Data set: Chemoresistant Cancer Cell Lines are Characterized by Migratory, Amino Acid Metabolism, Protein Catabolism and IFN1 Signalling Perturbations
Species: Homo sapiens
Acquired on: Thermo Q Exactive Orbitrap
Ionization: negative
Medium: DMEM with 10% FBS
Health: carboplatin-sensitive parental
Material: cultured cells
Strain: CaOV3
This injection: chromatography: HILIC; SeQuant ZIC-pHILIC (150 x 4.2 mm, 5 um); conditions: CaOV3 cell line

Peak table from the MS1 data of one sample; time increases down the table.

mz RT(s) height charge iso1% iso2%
219.186 231 6.7e5 - - -
432.987 232 3.2e6 - - -
385.695 232 2.6e6 - - -
185.868 232 2.2e6 - - -
285.799 232 1.7e6 - - -
521.919 232 1.7e6 - - -
381.699 232 1.5e6 - - -
417.073 232 1.1e6 - - -
129.056 232 7.2e5 - - -
667.189 233 3.7e6 1 47 19
474.627 233 1.6e6 - - -
117.034 233 8.2e5 - - -
415.021 233 6.5e5 - - -
112.985 233 5.6e5 - - -
118.897 233 5.5e5 - - -
554.308 234 3.6e6 - - -
333.049 234 1.8e6 - - -
458.311 234 1.6e6 - - -
519.921 234 1.5e6 - - -
713.574 234 1.4e6 - - -
365.732 234 6.1e5 - - -
127.897 234 1.0e6 - - -
383.697 235 2.9e6 - - -
472.629 235 1.4e6 - - -
274.801 235 1.3e6 - - -
740.506 235 9.4e5 - - -
209.827 235 8.0e5 - - -
278.797 235 7.2e5 - - -
434.983 235 6.0e5 - - -
276.799 236 1.5e6 - - -
413.023 236 1.4e6 - - -
476.626 236 9.8e5 - - -
452.331 236 8.7e5 - - -
490.595 236 8.4e5 - - -
136.863 238 4.6e6 - - -
387.693 238 1.2e6 - - -
432.295 239 2.4e6 - - -
116.899 240 2.4e6 - - -
448.306 241 2.9e6 - - -
114.901 243 4.1e6 - - -
539.412 244 3.4e6 - - -
202.121 246 4.1e6 - - -
89.024 250 3.5e6 - - -
245.155 251 3.4e6 - - -
405.659 252 4.2e6 - - -
263.070 254 4.9e6 - - -
846.584 254 3.8e6 - - -
237.126 255 5.0e6 - - -
114.901 256 4.4e6 - - -
986.740 258 4.9e6 - - -
92.068 258 3.4e6 - - -
539.411 260 3.1e6 - - -
245.155 261 4.1e6 - - -
155.143 261 4.0e6 - - -
569.842 261 4.0e6 - - -
263.070 261 3.2e6 - - -
451.328 262 4.9e6 - - -
821.573 262 3.5e6 - - -
219.175 262 3.0e6 - - -
513.328 263 4.7e6 - - -
156.066 265 4.8e6 - - -
201.227 265 4.0e6 - - -
231.123 265 3.5e6 - - -
508.121 265 3.3e6 - - -
255.113 265 3.0e6 - - -
184.142 265 2.7e6 - - -
157.123 265 2.0e6 - - -
372.156 266 4.7e6 - - -
231.589 266 4.6e6 - - -
464.300 266 3.5e6 - - -
142.051 266 3.4e6 - - -
279.080 266 3.1e6 - - -
174.985 266 3.1e6 - - -
614.451 266 3.0e6 - - -
242.187 266 2.7e6 - - -
427.287 267 4.5e6 - - -
258.512 267 3.3e6 2 18 -
184.098 267 2.8e6 - - -
116.934 268 4.2e6 - - -
189.542 268 3.8e6 - - -
567.443 268 3.7e6 - - -
847.588 268 1.7e6 - - -
345.145 268 1.6e6 - - -
187.007 269 5.0e6 - - -
515.024 269 4.7e6 - - -
518.026 269 4.4e6 - - -
793.541 269 1.4e6 - - -
606.962 269 7.8e5 - - -
220.064 270 3.2e6 - - -
328.151 270 1.6e6 - - -
742.538 270 9.1e5 - - -
374.244 270 6.6e5 - - -
476.092 270 6.2e5 - - -
228.204 270 5.5e5 - - -
520.020 271 1.7e6 - - -
167.531 271 9.6e5 - - -
171.139 271 6.6e5 - - -
271.519 271 6.0e5 - - -
298.155 272 1.7e6 - - -
490.087 272 1.2e6 - - -
822.576 272 9.8e5 - - -
364.991 272 8.6e5 - - -
1098.986 272 7.7e5 - - -
546.991 272 6.8e5 - - -
763.560 272 1.3e6 - - -
909.228 272 1.3e6 - - -
819.557 272 8.9e5 - - -
342.145 272 7.2e5 - - -
287.139 272 6.3e5 - - -
301.979 273 1.3e6 - - -
548.988 273 1.1e6 - - -
547.991 273 9.3e5 - - -
454.045 273 6.5e5 - - -
517.105 273 6.3e5 - - -
604.964 274 7.1e5 - - -
189.068 276 5.8e5 - - -
576.946 276 5.6e5 - - -
240.913 276 5.5e5 - - -
205.867 277 4.0e6 - - -
766.527 277 6.4e5 - - -
188.092 278 5.0e6 1 9 -
294.799 278 1.6e6 - - -
292.801 278 1.2e6 - - -
96.969 278 7.9e5 - - -
201.181 278 7.7e5 - - -
794.550 278 6.7e5 - - -
198.864 279 1.4e6 - - -
239.094 279 8.6e5 - - -
296.798 279 7.8e5 - - -
376.729 279 6.9e5 - - -
285.799 280 3.3e6 - - -
283.801 280 2.1e6 - - -
287.797 280 1.5e6 - - -
577.953 280 1.3e6 - - -
579.951 280 1.2e6 - - -
303.765 281 3.5e6 - - -
305.763 281 2.1e6 - - -
301.767 281 2.0e6 - - -
374.731 281 1.3e6 - - -
394.695 281 1.2e6 - - -
392.697 281 1.2e6 - - -
218.828 281 6.1e5 - - -
307.761 281 6.1e5 - - -
227.793 283 3.4e6 3 60 -
351.101 284 3.7e6 1 19 -
185.105 284 2.5e6 2 19 -
259.075 284 5.7e5 - - -
408.122 285 9.3e5 1 29 -
675.388 286 6.8e5 - - -
614.392 286 5.6e5 - - -
89.024 287 3.6e6 - - -
138.860 287 1.0e6 - - -
179.054 287 9.4e5 - - -
613.388 289 1.4e6 - - -
169.098 290 6.4e5 - - -
203.558 292 7.8e5 2 33 -
227.103 292 1.2e6 - - -
435.138 293 6.4e5 - - -
433.139 294 1.0e6 - - -
306.155 294 9.3e5 - - -
438.133 294 6.5e5 - - -
172.061 295 5.5e5 - - -
96.935 298 1.9e6 - - -
274.801 300 2.2e6 - - -
218.563 300 6.8e5 - - -
118.897 301 1.6e6 - - -
201.186 301 8.1e5 - - -
201.118 301 7.8e5 - - -
112.973 301 5.5e5 - - -
89.024 302 3.8e6 - - -
166.054 302 3.2e6 1 7 -
276.799 302 2.8e6 - - -
335.086 303 6.9e5 - - -
209.827 304 2.6e6 - - -
289.101 305 1.2e6 - - -
430.989 305 1.2e6 - - -
463.712 305 9.3e5 - - -
129.046 306 6.1e5 - - -
461.713 309 1.2e6 - - -
122.898 309 7.9e5 - - -
193.052 309 5.9e5 - - -
290.850 309 5.9e5 - - -
432.987 310 1.0e6 - - -
283.848 311 3.4e6 - - -
112.998 311 5.4e5 - - -
374.779 311 1.6e6 - - -
370.782 312 2.6e6 - - -
113.989 312 2.1e6 - - -
459.715 313 8.2e5 - - -
89.024 315 3.4e6 - - -
206.835 315 5.6e5 - - -
386.698 315 5.5e5 - - -
174.056 317 7.3e5 - - -
389.691 318 1.1e6 - - -
158.082 319 6.8e5 - - -
193.070 319 6.7e5 - - -
372.781 320 3.5e6 - - -
116.071 321 2.1e6 - - -
188.092 321 9.6e5 - - -
300.758 321 7.7e5 - - -
113.000 321 6.2e5 - - -
112.993 321 5.6e5 - - -
100.985 322 7.0e5 - - -
201.918 322 6.6e5 - - -
125.024 322 5.8e5 - - -
281.850 323 3.9e6 - - -
229.132 324 1.7e6 - - -
89.024 326 3.5e6 - - -
174.986 326 3.1e6 - - -
101.061 326 2.6e6 - - -
189.864 326 1.1e6 - - -
285.846 326 9.7e5 - - -
293.769 327 5.6e5 - - -
309.106 329 8.0e5 - - -
387.693 331 5.0e6 - - -
278.797 331 1.4e6 - - -
413.023 336 9.0e5 1 28 -
625.326 342 9.1e5 - - -
96.935 343 2.2e6 - - -
299.862 343 5.6e5 - - -
295.866 344 2.1e6 - - -
384.798 344 8.3e5 - - -
386.797 346 9.6e5 - - -
297.864 348 1.9e6 - - -
476.626 351 3.5e6 1 7 34
470.631 351 2.3e6 - - -
561.562 351 1.9e6 - - -
565.558 351 1.7e6 - - -
559.564 351 6.7e5 - - -
563.560 351 2.2e6 - - -
176.020 352 9.5e5 - - -
363.733 352 5.8e5 - - -
89.024 353 3.1e6 1 6 -
94.980 354 1.1e6 - - -
652.493 359 9.7e5 - - -
192.646 362 2.0e6 - - -
199.884 362 1.9e6 - - -
355.044 366 1.3e6 - - -
229.958 366 6.1e5 - - -
303.812 366 5.7e5 - - -
292.799 366 5.6e5 - - -
182.045 368 8.5e5 - - -
377.749 368 7.2e5 - - -
159.886 369 1.1e6 - - -
201.190 369 8.8e5 - - -
290.814 370 2.4e6 - - -
215.898 371 1.8e6 - - -
381.744 371 6.3e5 - - -
187.839 371 1.5e6 - - -
178.873 371 7.3e5 - - -
367.729 371 6.6e5 - - -
153.878 372 5.7e5 - - -
201.227 372 5.5e5 - - -
212.800 373 1.0e6 - - -
216.795 373 7.5e5 - - -
388.748 374 9.9e5 - - -
100.985 375 7.0e5 - - -
201.882 376 1.7e6 - - -
185.887 376 8.2e5 - - -
299.815 377 1.7e6 - - -
390.747 377 1.0e6 - - -
454.663 377 6.0e5 - - -
201.119 378 2.5e6 - - -
189.837 378 1.8e6 - - -
288.816 378 1.7e6 - - -
301.813 378 1.3e6 - - -
201.075 378 7.3e5 - - -
248.079 378 6.4e5 - - -
392.744 378 5.5e5 - - -
214.797 379 1.2e6 - - -
306.828 379 7.1e5 - - -
115.076 379 6.2e5 - - -
356.048 379 5.5e5 - - -
302.832 380 1.0e6 - - -
89.941 380 7.9e5 - - -
414.970 380 5.9e5 - - -
365.731 380 1.0e6 - - -
201.112 381 2.6e6 - - -
479.680 381 5.5e5 - - -
208.884 382 1.8e6 - - -
98.934 382 1.3e6 - - -
401.707 382 8.1e5 - - -
199.712 383 5.7e5 - - -
201.219 383 5.5e5 - - -
567.556 384 9.0e5 - - -
212.880 384 5.6e5 - - -
201.108 385 1.0e6 - - -
654.491 385 8.1e5 - - -
201.180 386 2.9e6 - - -
213.899 386 2.0e6 - - -
188.986 386 1.7e6 - - -
304.830 386 1.2e6 - - -
121.949 386 7.9e5 - - -
292.813 387 9.2e5 - - -
201.196 387 6.1e5 - - -
161.884 388 7.7e5 - - -
201.191 389 1.3e6 - - -
650.494 389 6.9e5 - - -
312.776 390 7.9e5 - - -
292.140 391 7.7e5 - - -
201.225 391 7.0e5 - - -
577.576 391 5.6e5 - - -
169.873 392 1.1e6 - - -
183.889 392 9.2e5 - - -
819.558 392 6.4e5 - - -
397.712 393 2.1e6 - - -
463.664 394 7.0e5 - - -
221.845 395 2.4e6 - - -
171.139 395 5.4e5 - - -
399.710 396 1.8e6 - - -
180.872 396 8.4e5 - - -
490.641 396 6.2e5 - - -
210.882 397 1.6e6 - - -
201.077 397 7.6e5 - - -
236.759 399 3.1e6 - - -
310.778 399 2.7e6 - - -
486.645 399 1.1e6 - - -
743.422 399 5.6e5 - - -
159.066 400 1.7e6 - - -
201.114 401 4.5e6 - - -
379.747 402 1.1e6 - - -
376.729 402 7.1e5 - - -
127.040 402 6.5e5 - - -
119.951 403 1.1e6 - - -
301.045 403 7.5e5 - - -
483.628 403 7.2e5 - - -
292.800 403 6.1e5 - - -
484.647 403 5.5e5 - - -
488.643 404 1.1e6 - - -
201.223 404 1.1e6 - - -
244.159 404 7.5e5 - - -
143.108 404 6.4e5 - - -
219.864 405 6.1e5 - - -
217.850 406 4.6e6 - - -
308.780 406 4.0e6 - - -
306.782 406 2.8e6 - - -
199.717 408 1.5e6 - - -
202.597 408 1.4e6 - - -
201.207 408 5.6e5 - - -
201.108 409 2.4e6 - - -
191.835 409 7.4e5 - - -
199.709 409 6.3e5 - - -
201.186 410 4.3e6 - - -
428.306 410 7.6e5 - - -
481.629 411 9.5e5 - - -
171.871 412 1.2e6 - - -
583.525 412 8.7e5 - - -
241.071 412 6.0e5 - - -
201.118 413 4.8e6 - - -
245.156 413 2.3e6 - - -
299.047 413 9.8e5 - - -
129.065 413 8.8e5 - - -
202.137 414 1.0e6 - - -
430.305 414 8.9e5 - - -
156.066 414 8.1e5 - - -
372.733 414 6.9e5 - - -
588.204 415 8.0e5 - - -
155.143 415 7.9e5 - - -
201.112 416 4.8e6 - - -
201.219 416 9.3e5 - - -
292.800 417 8.3e5 - - -
480.908 418 1.5e6 - - -
291.084 418 1.0e6 - - -
244.159 418 8.6e5 - - -
411.291 419 2.3e6 - - -
352.003 419 1.5e6 - - -
391.975 419 1.3e6 - - -
223.131 419 1.1e6 - - -
556.325 419 8.7e5 - - -
301.045 419 8.3e5 - - -
114.933 419 6.6e5 - - -
429.302 419 2.8e6 - - -
387.980 419 2.3e6 - - -
237.125 419 1.9e6 - - -
614.452 419 1.9e6 - - -
293.175 419 1.9e6 - - -
654.490 419 9.1e5 - - -
389.978 420 2.2e6 - - -
476.912 420 1.3e6 - - -
404.819 420 1.2e6 - - -
381.012 420 1.2e6 - - -
412.294 420 1.0e6 - - -
292.080 421 3.1e6 - - -
478.910 421 2.9e6 - - -
379.014 421 1.7e6 - - -
569.841 421 1.6e6 - - -
407.656 421 1.6e6 - - -
405.658 422 5.0e6 - - -
492.594 422 5.0e6 - - -
399.665 422 5.0e6 - - -
494.591 422 3.4e6 - - -
201.191 422 2.7e6 - - -
587.200 422 2.4e6 - - -
585.202 422 2.3e6 - - -
394.695 422 1.6e6 - - -
199.170 422 1.6e6 - - -
581.526 422 1.5e6 - - -
496.589 422 1.5e6 - - -
331.212 422 1.4e6 - - -
583.524 422 1.4e6 - - -
